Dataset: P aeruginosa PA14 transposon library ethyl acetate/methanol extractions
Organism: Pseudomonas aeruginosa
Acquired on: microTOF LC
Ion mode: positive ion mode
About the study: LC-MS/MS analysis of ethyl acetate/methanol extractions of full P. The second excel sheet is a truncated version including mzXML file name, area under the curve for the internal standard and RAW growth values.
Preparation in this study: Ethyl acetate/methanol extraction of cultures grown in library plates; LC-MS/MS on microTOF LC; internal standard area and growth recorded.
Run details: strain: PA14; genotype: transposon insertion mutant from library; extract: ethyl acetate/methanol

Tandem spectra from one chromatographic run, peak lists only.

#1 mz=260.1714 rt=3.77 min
146.0598 19
147.0661 25
158.0605 9
159.0677 43
162.0534 16
172.0752 26
175.0630 100
176.0683 36
186.0863 12
188.0717 20

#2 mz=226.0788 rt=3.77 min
153.0567 7
154.0576 3
155.0663 3
179.0610 40
180.0676 100
181.0749 36
182.0842 3
184.0561 5
208.0657 7
212.0586 11

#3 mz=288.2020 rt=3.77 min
159.0684 38
160.0748 8
172.0745 8
185.0828 7
186.0843 9
198.0955 16
270.1859 100
271.1892 13
286.1820 10
288.1995 21

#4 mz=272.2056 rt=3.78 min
147.0742 5
159.0695 47
160.0713 5
172.0756 26
173.0820 16
184.0724 18
185.0854 19
198.0887 10
270.1830 55
272.2018 100

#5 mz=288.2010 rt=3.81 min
159.0695 100
173.0873 15
175.0571 20
184.0753 49
187.0875 15
188.0728 22
195.0433 15
270.1868 62
271.1951 19
286.1750 64

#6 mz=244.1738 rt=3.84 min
159.0685 40
168.0833 9
172.0763 13
173.0822 8
175.0617 5
184.0767 43
185.0829 17
186.0888 8
242.1541 25
244.1718 100

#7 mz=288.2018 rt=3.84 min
159.0667 62
162.0522 29
163.0568 26
172.0745 34
175.0641 43
176.0805 27
183.0643 32
198.0903 57
270.1868 61
286.1840 100

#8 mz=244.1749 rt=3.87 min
130.0669 3
158.0606 3
159.0677 100
160.0727 16
172.0750 35
173.0812 4
184.0778 6
185.0808 3
186.0872 3
242.1519 7

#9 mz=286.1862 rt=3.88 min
159.0674 61
162.0538 19
172.0745 27
175.0575 20
184.0757 62
185.0835 29
198.0918 31
199.1000 26
212.1109 21
286.1845 100

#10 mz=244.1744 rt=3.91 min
155.0743 5
159.0676 100
160.0719 22
172.0760 41
173.0817 8
174.0823 5
184.0770 9
185.0839 5
186.0561 29
242.1503 4

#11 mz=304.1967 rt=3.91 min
158.0620 10
159.0651 30
172.0785 11
174.0532 12
176.0714 18
184.0740 27
185.0808 19
198.0900 20
286.1836 100
287.1866 26

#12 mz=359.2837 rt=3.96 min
69.0698 11
145.0344 11
162.0531 7
172.0771 9
175.0598 10
211.1460 5
260.1643 100
261.1715 31
333.2464 8
357.2746 6

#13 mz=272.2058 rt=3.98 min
159.0677 84
160.0675 12
168.0768 10
172.0764 35
175.0620 12
184.0739 53
185.0788 24
186.0879 11
198.0867 8
270.1834 100

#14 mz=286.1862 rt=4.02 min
146.0546 26
159.0654 54
162.0527 18
172.0756 32
175.0650 88
184.0738 25
186.0581 30
198.0931 56
284.1978 22
286.1829 100

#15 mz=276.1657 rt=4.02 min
128.0028 9
147.0760 9
159.0604 20
160.0750 13
175.0614 100
185.0877 9
188.0678 21
273.2060 17
274.1816 71
276.1626 32

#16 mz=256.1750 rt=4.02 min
146.0596 23
159.0663 35
172.0800 23
174.0560 34
175.0626 100
184.0745 19
185.0856 19
186.0550 99
188.0741 26
244.0413 15

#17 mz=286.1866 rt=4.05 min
146.0604 20
159.0689 84
160.0709 30
172.0773 23
183.0696 22
184.0761 100
185.0755 29
186.0569 30
198.0933 54
199.0940 22

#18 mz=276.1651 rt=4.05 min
144.0733 15
146.0619 12
147.0670 16
159.0651 13
173.0770 9
175.0650 64
188.0678 27
273.1979 32
274.1802 100
276.1615 20

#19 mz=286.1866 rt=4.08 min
158.0614 40
159.0636 100
160.0789 27
172.0782 41
175.0636 78
183.0713 60
184.0784 57
185.0820 39
198.0935 53
199.1001 29

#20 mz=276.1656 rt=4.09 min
147.0650 15
159.0661 21
160.0685 13
172.0760 11
175.0643 100
176.0667 18
178.0449 11
188.0690 25
273.2051 32
274.1861 88

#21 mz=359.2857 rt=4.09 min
175.0608 10
179.0584 7
188.0785 7
202.1120 8
229.0532 12
233.9996 8
260.1660 100
261.1743 9
271.0481 7
324.2317 5

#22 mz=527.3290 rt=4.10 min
211.0887 8
258.1880 6
270.1858 100
271.2007 13
272.1931 21
309.1683 6
344.8893 7
370.1477 7
381.2715 7
527.3221 13

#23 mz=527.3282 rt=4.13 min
159.0683 4
198.0906 5
229.1400 5
258.1811 6
270.1874 100
271.1967 11
272.2056 7
274.2055 6
328.1343 4
331.1781 4

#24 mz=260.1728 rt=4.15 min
130.0650 2
133.0519 2
146.0609 10
147.0687 21
148.0713 1
162.0540 1
175.0648 100
176.0670 10
188.0720 17
189.0762 4

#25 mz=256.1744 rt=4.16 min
130.0664 13
146.0613 13
147.0705 14
159.0688 39
172.0774 14
175.0636 100
184.0737 75
185.0818 19
186.0591 55
188.0735 28

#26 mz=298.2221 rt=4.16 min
158.0572 79
159.0654 59
170.0484 43
173.0791 38
183.0727 71
186.0881 61
212.1013 100
214.0739 62
268.1702 48
296.2316 54

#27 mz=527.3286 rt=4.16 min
144.1072 7
186.0342 5
211.1277 4
256.1748 10
270.1855 100
271.1966 18
272.2057 20
313.0701 6
365.8806 6
381.2644 4

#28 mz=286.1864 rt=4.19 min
158.0594 29
159.0690 100
160.0746 29
162.0520 31
172.0725 24
175.0611 40
176.0677 28
184.0737 64
185.0833 34
198.0925 64

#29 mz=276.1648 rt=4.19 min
146.0623 14
147.0668 17
159.0655 12
175.0632 85
176.0587 14
188.0703 22
189.0734 14
202.0872 11
273.2008 14
274.1829 100

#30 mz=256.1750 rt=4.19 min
146.0604 12
158.0571 15
159.0679 100
172.0779 23
173.0790 14
175.0634 50
185.0846 10
186.0568 51
188.0696 21
202.0881 10

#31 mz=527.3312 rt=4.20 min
171.1306 7
185.0876 6
186.0949 5
212.1290 5
258.1866 9
260.1723 18
270.1860 100
271.1804 6
272.2063 9
402.1446 6

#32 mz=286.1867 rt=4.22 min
158.0611 15
159.0691 100
162.0526 29
172.0774 36
175.0622 42
183.0687 18
184.0755 67
188.0713 14
198.0926 55
284.2015 19

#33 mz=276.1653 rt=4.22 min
147.0667 11
159.0672 24
175.0620 100
176.0655 9
186.0929 13
188.0717 18
202.0855 15
273.2079 13
274.1827 86
276.1620 26

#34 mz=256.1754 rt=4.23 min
132.0436 11
146.0598 11
158.0639 12
159.0683 13
172.0740 7
175.0620 33
186.0540 100
188.0711 10
197.0602 8
200.0602 9

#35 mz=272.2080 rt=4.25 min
159.0686 90
160.0742 12
168.0808 6
172.0768 45
173.0808 11
175.0634 8
184.0761 77
185.0827 37
186.0856 15
270.1874 100

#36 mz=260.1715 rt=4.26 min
146.0602 13
147.0671 21
174.0533 6
175.0627 100
176.0664 16
186.0549 40
187.0583 10
188.0709 14
189.0776 6
258.1535 28

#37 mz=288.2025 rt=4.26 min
158.0593 14
159.0691 100
162.0536 18
172.0806 14
175.0643 44
184.0760 38
185.0815 13
186.0863 27
198.0930 43
286.1824 63

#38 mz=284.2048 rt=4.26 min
159.0666 100
162.0577 21
172.0793 29
174.0587 29
175.0596 29
184.0749 91
185.0853 25
186.0555 34
198.0887 76
240.1375 33

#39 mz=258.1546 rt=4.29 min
146.0621 22
147.0665 8
175.0620 85
186.0559 100
187.0612 8
188.0694 17
189.0768 6
200.0710 11
201.0784 5
202.0844 9

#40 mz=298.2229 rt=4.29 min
159.0693 58
160.0730 17
162.0568 9
172.0746 100
183.0553 9
193.0897 9
197.0782 13
199.0981 10
210.0952 9
296.2231 12

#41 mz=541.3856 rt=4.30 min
185.0789 4
200.1053 3
253.3086 3
258.1530 6
268.1595 4
270.1870 97
271.1896 26
272.2024 100
273.2051 18
439.1865 3

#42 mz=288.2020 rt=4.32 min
158.0630 24
159.0684 100
162.0563 26
172.0773 34
175.0629 38
183.0677 18
184.0773 37
186.0866 35
198.0888 36
286.1842 64

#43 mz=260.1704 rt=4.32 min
146.0612 11
147.0683 24
175.0634 100
176.0687 16
186.0558 54
187.0574 10
188.0724 16
189.0757 10
200.0681 8
258.1512 13

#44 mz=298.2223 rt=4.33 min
143.0684 4
159.0720 25
160.0732 8
162.0569 3
172.0793 26
173.0824 16
184.0702 4
211.0999 5
296.1999 7
298.2179 100

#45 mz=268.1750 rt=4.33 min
159.0683 28
168.0808 11
172.0765 16
173.0798 2
183.0698 2
184.0760 100
185.0833 36
186.0891 11
198.0929 10
199.1012 1

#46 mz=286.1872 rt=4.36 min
159.0687 73
162.0560 17
172.0760 22
175.0606 20
183.0696 28
184.0757 91
185.0814 22
198.0916 100
212.1071 19
226.1228 20

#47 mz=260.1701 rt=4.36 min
146.0580 21
147.0667 24
175.0623 100
176.0682 26
177.0685 6
186.0566 33
187.0589 13
188.0682 17
201.0717 11
258.1491 37

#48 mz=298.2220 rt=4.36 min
159.0676 61
160.0703 5
162.0571 6
172.0769 30
173.0843 21
184.0736 8
186.0988 10
212.1082 11
296.2021 12
298.2191 100

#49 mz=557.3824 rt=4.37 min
172.0660 6
185.0879 4
270.1860 82
271.1886 12
272.1990 50
273.2059 6
286.1797 100
287.1830 16
288.1984 18
330.8657 5

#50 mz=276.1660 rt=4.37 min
146.0597 9
147.0700 11
159.0654 8
160.0727 4
175.0636 53
176.0645 6
188.0720 8
189.0722 5
273.2089 23
274.1853 100

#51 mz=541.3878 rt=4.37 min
104.9846 2
260.1621 2
270.1860 100
271.1899 25
272.2042 72
273.2075 3
273.9001 2
280.3196 2
340.9711 2
493.1840 2

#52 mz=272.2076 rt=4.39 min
159.0687 96
160.0725 15
168.0799 9
172.0759 43
173.0810 13
175.0618 10
184.0759 85
185.0820 34
186.0892 18
270.1863 100

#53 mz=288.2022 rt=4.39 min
147.0659 22
159.0672 100
162.0561 28
172.0758 39
175.0629 65
184.0747 34
186.0843 30
188.0699 21
198.0909 48
286.1807 100

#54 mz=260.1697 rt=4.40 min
146.0609 5
147.0661 11
172.9279 4
175.0628 63
176.0680 11
186.0580 23
188.0721 13
200.0741 4
258.1476 9
260.1663 100

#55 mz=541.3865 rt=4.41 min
159.0683 7
173.1376 6
184.0743 8
185.0875 5
270.1841 92
271.1879 22
272.2005 100
273.2019 16
274.1882 3
422.1754 4

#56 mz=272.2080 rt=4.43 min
159.0684 64
160.0717 10
168.0807 6
172.0772 31
173.0802 10
175.0620 7
184.0765 69
185.0830 34
186.0883 15
270.1870 100

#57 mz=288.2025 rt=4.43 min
146.0591 21
147.0667 30
159.0682 100
162.0530 21
172.0738 28
175.0638 100
176.0683 26
186.0827 46
188.0706 32
286.1834 79

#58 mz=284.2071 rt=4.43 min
132.0438 17
158.0603 23
159.0689 85
160.0765 23
172.0770 74
175.0620 100
184.0763 40
186.0586 57
188.0732 31
198.0888 46

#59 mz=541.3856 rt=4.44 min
184.0731 2
185.0806 5
270.1851 100
271.1895 23
272.2004 69
273.2025 8
274.2101 2
283.0260 1
349.0455 1
442.4792 1

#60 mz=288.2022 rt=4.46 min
146.0612 14
158.0573 20
159.0680 100
160.0715 12
162.0540 25
172.0743 24
175.0635 91
186.0780 31
188.0721 30
286.1858 54
